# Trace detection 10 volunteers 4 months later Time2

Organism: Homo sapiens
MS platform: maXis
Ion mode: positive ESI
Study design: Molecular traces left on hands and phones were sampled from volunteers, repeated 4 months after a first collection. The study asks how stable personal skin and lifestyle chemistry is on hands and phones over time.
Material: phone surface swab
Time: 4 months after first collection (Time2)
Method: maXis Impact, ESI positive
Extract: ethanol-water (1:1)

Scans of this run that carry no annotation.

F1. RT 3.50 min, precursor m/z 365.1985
# M/Z	Rel. Int.
117.0748	905
123.0804	988
167.0727	1304
194.1120	905
205.1276	1522
209.0871	919
221.1144	1083
237.1936	947
275.2155	947
292.1012	1042
299.1646	919
328.1020	1070
345.2194	1138
347.1879	960
349.1993	1248
363.1755	2167
363.2196	2866
365.1944	10000

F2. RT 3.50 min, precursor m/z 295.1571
# M/Z	Rel. Int.
107.0512	1355
115.0594	923
125.0654	948
133.0625	1096
147.0834	961
183.0763	961
191.1124	899
194.1297	850
211.0768	3140
225.0938	2622
237.0883	1170
237.1538	1281
241.0847	1219
253.1230	1096
268.0585	936
276.1936	2168
279.1378	4495
295.1537	10000

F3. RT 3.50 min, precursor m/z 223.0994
# M/Z	Rel. Int.
99.0481	8840
101.0607	7788
102.0414	6106
109.0972	6211
123.0208	6635
142.9604	6845
158.0594	6001
174.0973	6737
177.0905	6845
183.0565	6845
183.0753	7157
184.0973	6211
201.0590	10000
202.0705	7157
205.1326	6737
208.0667	6635
210.0724	6316
211.1324	6421

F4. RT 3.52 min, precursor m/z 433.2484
# M/Z	Rel. Int.
128.0443	538
153.0997	576
171.1019	768
209.1216	776
212.0818	530
212.1282	530
235.1846	860
249.0309	614
249.1496	530
250.1534	637
253.1791	745
257.1518	545
314.0523	645
373.2209	607
387.1356	538
388.6760	584
417.2613	538
433.2432	10000

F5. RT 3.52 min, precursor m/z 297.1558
# M/Z	Rel. Int.
91.0424	3611
93.0700	3010
113.0254	3010
113.0995	2871
145.0117	2732
163.0700	5186
181.1362	3750
207.1026	3518
211.0779	3333
237.0832	3010
237.2273	4307
246.0438	2778
259.1270	2778
273.1195	2778
274.0939	3193
279.1380	10000
280.1451	6064
295.1584	4075

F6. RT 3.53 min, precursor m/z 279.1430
# M/Z	Rel. Int.
121.1122	7698
123.0803	7354
129.0778	7583
159.1144	7812
192.0583	8042
200.0781	8157
203.1044	10000
221.1241	7927
225.0918	7583
232.1237	7583
243.9162	8275
244.1805	7354
247.1009	7583
258.1077	7812
259.1150	7812
262.1493	8042
264.0753	7239
277.1469	7927

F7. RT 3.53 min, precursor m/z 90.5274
# M/Z	Rel. Int.
79.0194	10000
80.0229	4482
87.0072	4482
88.0257	5239

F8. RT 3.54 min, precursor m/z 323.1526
# M/Z	Rel. Int.
99.0816	5397
111.0787	5874
123.0824	5477
136.0753	5554
141.0912	5158
151.0991	5716
184.0727	4919
197.1190	4919
203.1102	5239
230.0873	6032
241.1585	4919
251.1570	10000
259.0314	5793
270.1148	5716
290.0716	4919
303.0752	5951
315.8250	5716
321.1586	7066

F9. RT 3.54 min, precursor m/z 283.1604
# M/Z	Rel. Int.
107.0476	3191
110.0742	2305
121.1021	4363
133.0603	2517
134.1161	2234
135.1182	2482
146.0487	2659
182.1230	2269
187.0766	2340
190.1460	2305
209.1258	3333
217.1311	2269
225.0882	3403
227.1255	2729
247.2437	2269
253.0824	5391
259.1628	2269
283.1603	10000

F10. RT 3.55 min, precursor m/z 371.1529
# M/Z	Rel. Int.
127.0776	6440
177.0919	6524
179.0634	8049
215.1270	6271
228.0511	5849
275.1259	7795
286.0566	6440
289.1109	6102
294.0706	6862
331.1040	6187
335.4092	6102
336.0766	6356
337.2341	7542
341.1333	7711
356.2096	6946
369.2005	7711
369.2213	10000
369.2960	7289

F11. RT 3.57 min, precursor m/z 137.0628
# M/Z	Rel. Int.
78.9795	1912
95.0468	1471
95.0875	2206
109.1056	2206
112.1006	1985
115.0145	2316
119.0209	1396
119.0904	1948
120.0436	1654
122.0404	1765
137.0604	10000

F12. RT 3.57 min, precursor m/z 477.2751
# M/Z	Rel. Int.
132.1049	236
133.0866	273
181.0452	326
184.0811	242
193.0802	310
199.0983	414
205.1346	259
243.1616	239
251.1276	296
303.1471	350
377.1877	266
432.2678	242
439.2221	273
443.2353	410
457.2304	246
457.2439	273
475.2775	468
477.2688	10000

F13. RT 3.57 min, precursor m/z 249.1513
# M/Z	Rel. Int.
98.0918	739
99.0432	751
145.0309	715
145.1148	846
153.0628	727
188.0527	822
194.0965	798
195.1404	787
197.0510	751
207.0775	775
211.0861	846
215.1127	1311
228.0665	822
228.0935	715
229.1106	787
237.1354	727
240.1021	775
249.1484	10000

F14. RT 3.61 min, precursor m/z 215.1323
# M/Z	Rel. Int.
87.0444	3174
95.0837	3894
121.0377	3413
123.0789	2837
137.0961	2837
141.0489	3413
149.0732	3269
151.0760	8652
152.0791	3655
155.1075	10000
156.1461	3220
173.1217	4424
187.1014	3318
197.1185	8511
198.1208	4663
203.1127	3413
213.0772	2886
215.1292	5049

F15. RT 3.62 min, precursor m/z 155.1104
# M/Z	Rel. Int.
81.0730	412
85.0292	508
93.0689	641
95.0865	2891
96.0908	474
99.0804	728
101.0578	270
109.1020	1169
113.0604	778
119.0867	1015
127.1148	499
132.0704	275
135.0558	300
137.0964	2217
138.0986	341
143.0673	337
145.0691	262
155.1077	10000

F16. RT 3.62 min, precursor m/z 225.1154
# M/Z	Rel. Int.
105.0669	986
109.0285	1876
121.0682	1113
125.1021	1129
126.0969	1017
133.0580	970
133.1026	1573
139.1125	1144
142.0574	986
145.9189	1081
149.1017	1065
151.1116	1017
182.0828	1033
201.0983	1129
202.0916	1478
207.1064	1987
207.1371	1494
225.1126	10000

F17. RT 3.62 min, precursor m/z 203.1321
# M/Z	Rel. Int.
89.9027	1960
93.0682	3423
95.0843	1960
97.1022	2159
107.0900	2192
115.0784	2192
121.1012	3123
125.0576	1960
131.0842	2126
139.1142	3589
148.1196	1993
168.0917	2260
178.1259	3289
180.1490	1927
183.9594	2358
185.1223	5117
194.0962	2225
203.1296	10000

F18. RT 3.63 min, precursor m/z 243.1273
# M/Z	Rel. Int.
99.0071	4509
99.0797	3127
133.1003	3308
137.0615	2363
143.0898	2363
144.0139	2181
147.0461	3601
151.1112	3054
171.0799	3892
179.1068	4109
187.0658	2181
187.1012	2181
189.0882	3418
198.1150	2291
207.1034	5889
225.1118	8691
231.1028	2690
243.1281	10000

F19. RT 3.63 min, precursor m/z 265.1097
# M/Z	Rel. Int.
109.0701	2153
109.1075	2500
151.0722	2384
152.1185	2384
159.0816	2192
161.0910	2808
168.1097	2230
175.0858	2384
177.0214	2115
183.1505	2307
189.0937	2192
192.1547	2461
193.1048	2500
206.1360	2115
219.1387	2346
231.1784	2423
247.1029	2076
265.1081	10000

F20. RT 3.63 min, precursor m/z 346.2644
# M/Z	Rel. Int.
95.0882	3267
97.0987	4099
109.1043	2167
125.0964	2167
137.0976	4268
153.0256	2300
155.1072	10000
156.1092	7065
173.1189	2900
181.1229	2200
182.0576	3667
193.0468	3301
214.0803	2267
236.1340	2300
249.0998	2200
310.2195	3232
324.0765	2267
346.2597	8867

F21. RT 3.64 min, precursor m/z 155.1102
# M/Z	Rel. Int.
85.0303	706
93.0699	1696
95.0877	2103
96.0894	502
99.0427	455
99.0811	1154
101.0616	840
109.1019	3132
110.1071	502
113.0675	526
119.0865	997
127.1100	534
128.1161	463
137.0977	3611
138.1023	667
143.0552	494
145.0617	494
155.1067	10000

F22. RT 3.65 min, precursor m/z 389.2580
# M/Z	Rel. Int.
83.0507	3878
105.0709	3878
107.0508	3940
135.1204	4184
145.0881	4366
164.1184	4122
177.0794	4002
205.1275	5517
223.1546	3878
251.0931	6788
324.1908	3940
359.1534	7152
369.8826	3940
373.1888	5455
387.1546	4850
387.2083	10000
387.2397	4971
387.6989	4122

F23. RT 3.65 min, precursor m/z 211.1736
# M/Z	Rel. Int.
83.0434	2710
85.1165	3037
95.0529	3411
108.0539	3130
109.0637	3318
109.1049	10000
123.0795	2944
135.1201	4485
137.0940	2944
149.0656	3831
151.1140	3083
153.0910	4299
154.1156	2803
175.1490	5513
181.0930	3506
188.0713	3599
193.1605	7012
195.1093	2898

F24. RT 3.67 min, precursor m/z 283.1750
# M/Z	Rel. Int.
107.0502	10000
108.0522	1315
115.0782	512
121.0675	718
125.0663	489
133.0695	941
147.0791	910
185.0323	489
186.0325	497
189.1267	1270
190.1348	925
191.1333	558
207.0856	566
212.0697	811
226.1074	520
251.0948	596
252.1207	489
265.1485	787

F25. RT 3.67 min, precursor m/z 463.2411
# M/Z	Rel. Int.
107.0495	10000
109.0262	3445
131.0521	3137
133.0652	2986
173.0602	8901
189.1270	4949
197.0603	3418
211.0739	3315
281.1556	6201
283.1687	8774
307.1685	6709
331.1675	3342
349.1809	9873
373.1831	4260
374.1869	3215
407.1924	3113
461.2542	5791
463.2407	3596

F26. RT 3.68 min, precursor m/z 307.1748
# M/Z	Rel. Int.
107.0507	9922
107.0672	2810
131.0463	10000
163.1153	2690
171.1186	2852
187.1689	2651
189.1344	3494
227.1201	2732
235.1071	2732
238.0703	4377
247.0963	3174
252.1997	2732
263.1214	2732
271.0769	2732
287.0702	2852
291.1595	2732
293.1411	2651
299.1758	2610

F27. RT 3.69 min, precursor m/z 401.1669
# M/Z	Rel. Int.
97.0644	2395
114.0899	2512
139.0768	2279
167.0716	2512
209.1126	2605
217.0877	4883
218.0845	2186
245.1402	4768
247.0939	3953
248.0883	2488
291.0983	2465
310.0968	3022
315.0913	2209
330.1043	3557
383.1557	5674
399.2007	3699
399.2397	3511
401.1624	10000

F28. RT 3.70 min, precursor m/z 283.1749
# M/Z	Rel. Int.
95.0253	2396
107.0499	10000
135.0835	2396
144.0545	2605
175.1121	2327
185.0894	2430
188.0470	2568
189.1244	7012
195.0610	2430
199.0685	2291
200.0666	2430
207.0902	2534
208.0836	2744
211.0776	2396
221.0727	2361
230.1054	2673
233.1343	2430
236.1370	2466

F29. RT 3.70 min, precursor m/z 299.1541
# M/Z	Rel. Int.
107.0534	3497
108.0333	3989
111.0425	3202
119.0881	3644
155.0287	3597
200.0919	3202
211.0756	10000
226.0911	3202
226.1377	3449
235.1350	3547
239.2329	3644
249.0903	3202
252.0674	3547
268.0939	3349
275.0863	3399
281.1576	8820
282.1627	6503
297.1680	4385

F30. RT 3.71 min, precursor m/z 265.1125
# M/Z	Rel. Int.
85.0266	2480
94.0692	2360
107.0858	2600
115.0506	3999
121.0090	2959
145.0672	2480
145.1073	3799
151.0403	2400
173.0596	10000
174.0668	3279
195.1427	3159
203.0675	2759
205.0861	9839
205.1338	3840
206.0917	4680
217.0858	6001
228.0833	2400
246.1089	3201

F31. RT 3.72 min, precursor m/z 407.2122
# M/Z	Rel. Int.
93.0739	994
123.0426	844
125.0998	580
143.0648	604
211.0972	803
233.1097	770
249.1467	588
251.1274	3933
252.1309	786
293.1306	828
334.1479	687
363.1352	588
381.1397	596
388.2321	811
391.2096	588
405.1956	1390
405.2191	1913
407.2064	10000

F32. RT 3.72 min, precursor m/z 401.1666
# M/Z	Rel. Int.
97.0634	2712
107.0838	3474
151.0354	3093
175.0883	2795
203.0870	2795
209.0521	2925
217.0870	4448
221.1406	3899
224.9510	2795
225.1211	3135
287.0940	2925
340.1288	3135
367.1740	4194
372.1444	2966
383.1470	3306
383.2223	2966
385.2214	3262
399.1973	10000

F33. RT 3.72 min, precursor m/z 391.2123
# M/Z	Rel. Int.
111.0436	1271
155.0713	2264
173.0818	10000
174.0784	920
197.0797	1307
201.1088	1295
207.0616	1005
245.1422	1755
246.1380	1017
251.1339	956
285.0732	1053
314.1823	969
353.1884	1174
355.2587	1053
371.1440	1368
373.1814	2795
389.1968	1840
391.2123	3147

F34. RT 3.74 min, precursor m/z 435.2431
# M/Z	Rel. Int.
137.0601	3527
203.0662	3683
223.0744	3422
223.1071	3473
243.1084	3578
245.0828	3578
245.1463	3737
248.1582	3632
259.1242	4895
288.1269	3632
316.1679	3473
345.1595	4420
361.2301	3737
392.7113	3683
415.1981	6314
418.2613	3473
433.2234	10000
433.2667	5631

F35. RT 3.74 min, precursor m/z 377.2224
# M/Z	Rel. Int.
96.0601	2615
111.0781	2615
125.0998	3181
161.1039	2690
171.1032	3220
171.1292	2651
173.0821	2727
183.1153	4128
199.0983	3296
207.0685	3030
227.1329	2878
231.1198	5605
245.1402	2878
260.1247	2803
341.1884	3105
359.2071	10000
360.2078	3372
375.2122	4092

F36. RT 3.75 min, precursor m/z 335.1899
# M/Z	Rel. Int.
151.0795	4729
161.1010	4649
167.0739	5581
174.0444	5425
183.1002	4882
213.0971	5192
219.0060	4572
222.0975	5115
223.8181	5192
235.0036	5967
237.1053	4572
249.1076	5658
251.1328	4572
264.0683	4572
274.0869	5425
287.0941	4958
317.1711	10000
333.1385	6667

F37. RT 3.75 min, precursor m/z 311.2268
# M/Z	Rel. Int.
93.0759	4075
96.0913	4753
121.0375	6665
125.0957	4136
127.0753	10000
127.1089	5986
147.0533	4629
159.1066	4197
171.1136	4568
172.0416	4260
179.0687	8457
183.1073	4321
191.0443	4136
193.1656	7036
215.0891	4443
275.2031	5308
292.1677	4260
293.2127	9570

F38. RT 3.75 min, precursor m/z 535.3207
# M/Z	Rel. Int.
89.0590	3511
102.0673	3372
111.0786	2256
133.0871	10000
155.1024	2646
166.0901	3398
177.1114	7241
178.1139	2368
199.1238	4150
201.1376	2507
221.1377	4233
235.0738	2256
329.1006	2673
335.1839	2534
404.1319	2312
489.0812	2729
519.3348	4597
533.2791	5015

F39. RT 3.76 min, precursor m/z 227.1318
# M/Z	Rel. Int.
85.0670	408
93.0723	941
95.0512	604
99.0420	580
121.1011	527
127.1102	414
135.1170	1669
147.0799	716
163.1126	4165
185.0867	402
208.1010	408
209.0867	473
209.1188	3948
209.1577	568
210.1207	1071
214.7623	450
215.1124	687
227.1291	10000

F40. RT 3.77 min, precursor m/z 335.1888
# M/Z	Rel. Int.
133.0993	890
137.0605	1571
149.0609	1015
163.0749	918
167.0688	1251
187.1366	848
207.0457	848
207.1115	918
209.1152	2003
217.1649	1057
224.0506	1113
237.1491	862
261.1466	862
282.1219	1168
283.1457	959
290.1473	848
321.1025	862
335.1857	10000

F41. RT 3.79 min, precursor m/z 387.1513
# M/Z	Rel. Int.
153.0895	2015
167.0716	2791
205.0667	2939
205.1299	2125
215.0738	2015
276.0782	2107
277.0861	2274
305.0811	2274
309.1108	2145
319.0955	4565
320.1034	2292
337.1053	7544
338.1131	3013
339.1282	2089
351.1214	6968
354.1052	2015
357.1326	4456
369.1309	10000

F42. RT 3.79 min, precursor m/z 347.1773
# M/Z	Rel. Int.
101.0631	2108
111.0474	2108
123.0443	1649
129.0547	9561
143.1100	1420
147.0670	4885
181.0516	2610
181.1198	1503
184.0780	1440
201.1152	10000
233.0976	1399
247.0901	1399
283.0985	2151
287.0342	1420
311.2173	2213
311.2372	3235
329.1593	3132
330.1671	2546

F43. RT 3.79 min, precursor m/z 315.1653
# M/Z	Rel. Int.
107.0494	10000
109.0762	1198
133.0653	6689
134.0709	1587
135.0811	1772
149.0611	1696
177.0924	2317
184.0510	1166
191.1064	2971
192.1078	1276
192.1489	1120
211.0687	1415
238.0889	2021
251.1012	1166
277.1917	1290
278.1289	1166
297.1486	1835
297.1923	1120

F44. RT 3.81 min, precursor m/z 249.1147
# M/Z	Rel. Int.
81.0711	7405
107.0487	6787
107.0837	6543
135.0787	7405
146.0461	7902
147.0049	10000
147.1183	7283
167.0300	6047
183.1125	9504
185.0729	7283
186.1276	8515
191.1405	6543
194.0959	7902
220.1708	6787
226.1254	7283
230.1353	6295
231.0934	6047
239.1402	6913

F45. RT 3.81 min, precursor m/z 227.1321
# M/Z	Rel. Int.
107.0837	1514
121.0659	1382
121.1075	2522
123.0448	1448
127.0752	1360
128.1205	1382
132.0977	1338
147.0580	1360
151.1170	3267
153.0796	1316
163.1132	2852
164.0801	1426
197.0936	1470
205.1014	1776
206.1043	1448
209.1196	2390
216.1035	2917
227.1293	10000

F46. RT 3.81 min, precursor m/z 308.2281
# M/Z	Rel. Int.
85.0687	3241
149.1263	3471
152.0791	3102
158.0689	2963
160.0896	3010
183.1448	3010
189.1290	2963
195.1018	5415
205.0656	3010
205.1169	3056
223.1307	3288
239.1094	3934
249.1497	3934
253.0982	3195
290.2114	10000
291.2067	4120
300.1232	3149
306.6644	3195

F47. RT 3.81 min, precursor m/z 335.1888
# M/Z	Rel. Int.
137.0589	7409
176.0348	7409
177.0609	7526
177.1324	7173
225.1180	7055
232.1444	7291
235.0849	7409
242.1100	7409
247.0901	10000
255.1318	8469
259.1107	7526
276.1564	7409
277.1661	7762
291.1784	7762
295.1277	7055
299.0829	9882
300.1922	8822
333.1696	8233

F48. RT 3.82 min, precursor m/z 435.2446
# M/Z	Rel. Int.
141.0934	4472
161.0656	7267
167.0703	5220
181.0473	5777
217.1103	6088
221.1582	4660
239.0663	6027
249.1340	9009
279.1210	6833
319.1485	7889
348.1013	6027
378.1033	4411
399.2773	5282
401.1633	5282
405.2846	5466
417.2028	6276
432.8171	4598
433.2264	10000

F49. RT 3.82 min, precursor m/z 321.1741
# M/Z	Rel. Int.
163.0798	2085
163.1077	2050
163.1255	2262
169.1251	2367
172.0676	2156
175.1040	2014
177.1059	2085
185.1081	2120
211.0681	2050
217.1396	2120
235.0858	2085
243.1051	2297
249.1497	2297
280.0928	2438
292.1131	2191
305.1642	2438
311.1170	2085
321.1698	10000

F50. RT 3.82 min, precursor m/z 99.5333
# M/Z	Rel. Int.
79.0217	10000
82.0164	5581

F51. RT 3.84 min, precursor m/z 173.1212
# M/Z	Rel. Int.
95.0859	1788
96.0913	401
99.0795	914
109.1006	750
119.0868	657
132.0026	500
136.0845	408
137.0968	1196
138.1057	401
154.0929	447
155.1072	10000
156.1087	1821

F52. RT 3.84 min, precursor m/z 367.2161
# M/Z	Rel. Int.
95.0892	1982
123.0402	3334
125.0908	3304
161.0605	1892
193.1361	2432
195.1000	7146
196.1018	3123
209.1194	3182
223.1100	1922
233.1522	2073
274.1592	2222
282.1292	1982
332.1438	1952
347.1366	2132
347.1922	2523
351.1799	4655
365.1906	10000
365.2382	5556

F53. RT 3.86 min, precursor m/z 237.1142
# M/Z	Rel. Int.
93.0644	591
109.1034	537
135.1189	537
177.1141	634
180.0529	645
181.0370	548
186.0736	698
190.0446	558
191.1051	612
193.0828	591
195.0977	1117
205.1144	666
212.1223	687
214.1008	698
228.0963	602
230.2776	526
235.0832	580
237.1110	10000

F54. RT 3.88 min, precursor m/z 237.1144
# M/Z	Rel. Int.
99.0420	634
110.9760	567
168.0788	558
175.0847	586
177.1379	558
189.9896	510
193.0855	955
200.0891	520
201.1264	681
205.0845	558
206.0846	681
215.1182	586
218.1294	520
224.1310	558
226.0809	510
227.1174	529
227.1804	595
237.1117	10000

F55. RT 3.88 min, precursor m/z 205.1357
# M/Z	Rel. Int.
117.0424	663
121.0420	538
163.0800	548
164.0905	615
173.0063	471
178.1227	1135
182.0908	663
184.0952	827
185.0867	683
189.0034	442
192.0829	712
193.0883	548
194.0602	529
194.0851	645
195.1179	510
196.1367	452
202.9227	481
205.1326	10000

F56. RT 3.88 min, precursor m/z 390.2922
# M/Z	Rel. Int.
95.0824	2198
161.1299	2177
173.1320	2177
181.0851	1918
212.1889	1918
220.0884	1659
235.1014	1594
244.1025	1509
276.1138	1531
279.2309	2284
321.1025	2457
336.2562	3513
345.1376	2069
354.2660	10000
355.2711	4763
370.1959	2047
372.2743	3965
373.1907	1616

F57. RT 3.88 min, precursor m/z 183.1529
# M/Z	Rel. Int.
97.0634	1727
98.9628	1893
109.8697	2126
119.0859	2059
121.1339	1694
125.0576	2059
136.1218	1727
140.1048	1860
141.1243	1794
141.9565	1794
142.0621	2126
151.0624	2094
156.1396	9370
156.1757	1960
157.1382	1827
165.0940	1628
167.1074	1661
183.1504	10000

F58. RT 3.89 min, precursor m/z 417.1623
# M/Z	Rel. Int.
141.0936	2549
147.0510	2891
155.1098	3682
161.0607	2549
167.0727	2974
181.0508	4758
191.0718	10000
213.1099	5298
235.1414	2408
243.1205	2437
263.1228	3115
357.1267	2607
380.2546	2549
397.1754	2549
400.2063	3569
415.1712	2891
415.2245	2861
417.1632	3088

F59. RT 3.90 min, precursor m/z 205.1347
# M/Z	Rel. Int.
107.0447	473
119.0511	500
141.0935	509
161.0707	518
161.0909	500
176.0561	573
178.1190	1209
182.0585	509
182.0853	745
185.0229	509
187.0956	500
188.0687	573
189.0498	473
193.0632	500
194.1119	536
198.1232	500
202.1046	646
205.1328	10000

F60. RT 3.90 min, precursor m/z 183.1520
# M/Z	Rel. Int.
82.0435	1809
85.0680	2083
94.9787	1741
97.9655	1707
119.0815	2389
121.0966	1980
123.0823	2048
140.8974	2491
143.9947	2048
156.1386	10000
156.1618	2048
157.1432	2184
161.9686	1809
165.0913	1741
168.0735	1877
175.9426	2321
181.0529	1809
183.1491	9692

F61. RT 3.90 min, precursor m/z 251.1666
# M/Z	Rel. Int.
83.0870	831
93.0778	831
135.0788	845
135.1158	1003
135.8409	745
141.0604	817
163.1155	917
175.1462	931
181.0614	888
193.1241	759
199.1499	731
206.0445	888
211.1038	1060
221.1288	802
231.0875	788
238.1197	888
241.1388	817
251.1632	10000

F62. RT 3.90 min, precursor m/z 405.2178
# M/Z	Rel. Int.
125.0562	2349
143.0743	4011
157.0845	4116
163.1562	2217
171.0997	2534
181.0475	2401
206.0891	2349
213.1130	4988
217.1029	5068
223.0967	2428
227.1262	8706
231.1262	10000
232.1402	2217
245.1378	2559
387.2039	6807
388.1952	2454
403.1776	3113
403.2007	2322

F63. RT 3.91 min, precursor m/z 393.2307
# M/Z	Rel. Int.
131.1274	1082
147.0822	1342
173.0795	1174
185.1353	1006
209.1499	1006
235.1043	1189
237.1441	1417
248.0704	1204
249.1467	1021
254.0808	1036
265.0135	1067
309.1768	991
310.6821	991
324.0906	1006
333.2136	1783
355.2110	1006
362.1082	1113
391.2088	10000

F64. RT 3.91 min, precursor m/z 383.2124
# M/Z	Rel. Int.
121.1010	3954
126.0677	3895
145.1025	4069
149.1045	4010
153.0577	6686
167.0713	7615
182.0424	3954
225.1391	4186
253.1186	4418
258.2152	4069
283.1529	5814
305.1733	3837
322.1052	4592
337.1718	5637
338.1665	4010
381.1814	10000
381.1936	6857
381.2220	8954

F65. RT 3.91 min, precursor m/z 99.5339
# M/Z	Rel. Int.
79.0202	9335
82.3774	800
90.5094	10000
90.5227	6932
90.6837	3200

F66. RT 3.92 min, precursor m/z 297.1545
# M/Z	Rel. Int.
99.0799	701
171.1111	1020
211.0752	1038
219.0817	1141
223.0769	1320
223.1099	720
227.0921	1320
237.0899	1543
238.0960	945
249.1406	683
250.0962	786
266.1489	729
269.1606	908
279.1405	3984
279.1989	1132
280.1417	1113
285.0645	674
297.1501	10000

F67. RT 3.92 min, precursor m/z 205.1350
# M/Z	Rel. Int.
95.0486	1091
97.9931	1581
99.0302	1448
125.0353	1180
126.1058	1313
131.0797	1091
141.0534	1359
158.1292	1648
161.0582	1448
163.0673	1202
167.0843	1158
168.0530	1359
189.0855	1648
195.0707	1648
196.0280	1136
197.1023	1737
198.0870	1113
205.1316	10000

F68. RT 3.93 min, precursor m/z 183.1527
# M/Z	Rel. Int.
95.0505	3040
95.0854	3342
99.9697	1824
137.0988	2189
139.1102	1611
141.9744	1642
142.9840	2006
143.9566	1611
151.0617	1885
152.0327	1975
156.1382	10000
156.9951	1642
157.1421	3435
159.0565	1642
161.9703	2006
163.0368	1763
163.0775	1702
183.1506	6807

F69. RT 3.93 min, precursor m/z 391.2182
# M/Z	Rel. Int.
125.0952	4049
157.0864	4779
171.1076	2880
177.0920	3321
207.1013	4652
213.1135	6422
217.1470	8035
227.1275	3576
230.1719	2753
231.1234	10000
245.1391	3924
251.1179	2593
329.1644	3037
355.2104	3289
373.2237	9932
373.2760	3069
374.2195	4618
389.1964	5441

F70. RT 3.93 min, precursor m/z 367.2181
# M/Z	Rel. Int.
93.0702	2669
115.0464	2932
128.0802	2331
139.0697	2406
142.0906	2406
201.1321	2443
238.1199	3046
268.1461	2443
281.0614	3307
291.1595	2331
294.0860	2632
298.2201	2745
301.0967	2368
320.2056	2443
321.1363	4362
337.6693	2368
365.1954	4963
365.2337	10000

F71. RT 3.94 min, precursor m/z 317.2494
# M/Z	Rel. Int.
120.0630	1205
148.8350	870
161.1037	844
165.1221	803
167.0483	964
174.0629	830
174.1233	803
181.0531	830
198.1869	10000
199.1903	3923
203.1308	857
218.1265	884
229.0561	870
252.1212	830
284.0976	817
298.1926	910
311.1491	1218
317.2466	4551

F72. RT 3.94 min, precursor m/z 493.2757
# M/Z	Rel. Int.
80.0548	2311
95.0583	1650
97.1015	1923
99.0420	2213
133.0879	1962
171.1241	1495
210.1154	1515
213.1060	2233
225.1559	1495
227.1293	2330
245.1388	2389
251.1615	2350
265.1434	1476
473.2306	1456
475.2504	2642
477.2875	2446
491.2574	5728
493.2776	10000

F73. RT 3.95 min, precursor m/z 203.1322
# M/Z	Rel. Int.
95.0952	1324
97.0674	1473
103.0551	927
111.0821	2119
117.0274	1027
129.0914	1027
139.0752	1953
146.0753	911
157.0853	1788
158.0893	1060
159.0893	960
178.1175	3064
180.0770	1176
184.9217	927
185.1187	4355
186.1280	1655
191.1079	977
203.1283	10000

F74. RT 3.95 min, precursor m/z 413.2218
# M/Z	Rel. Int.
93.0779	944
109.0660	889
151.0430	683
199.1108	656
207.1389	746
211.0945	719
225.1049	737
290.1543	710
308.1480	656
317.2096	790
321.1491	683
339.0972	656
365.2512	656
393.2341	845
395.2405	683
404.2125	701
411.1948	836
413.2159	10000
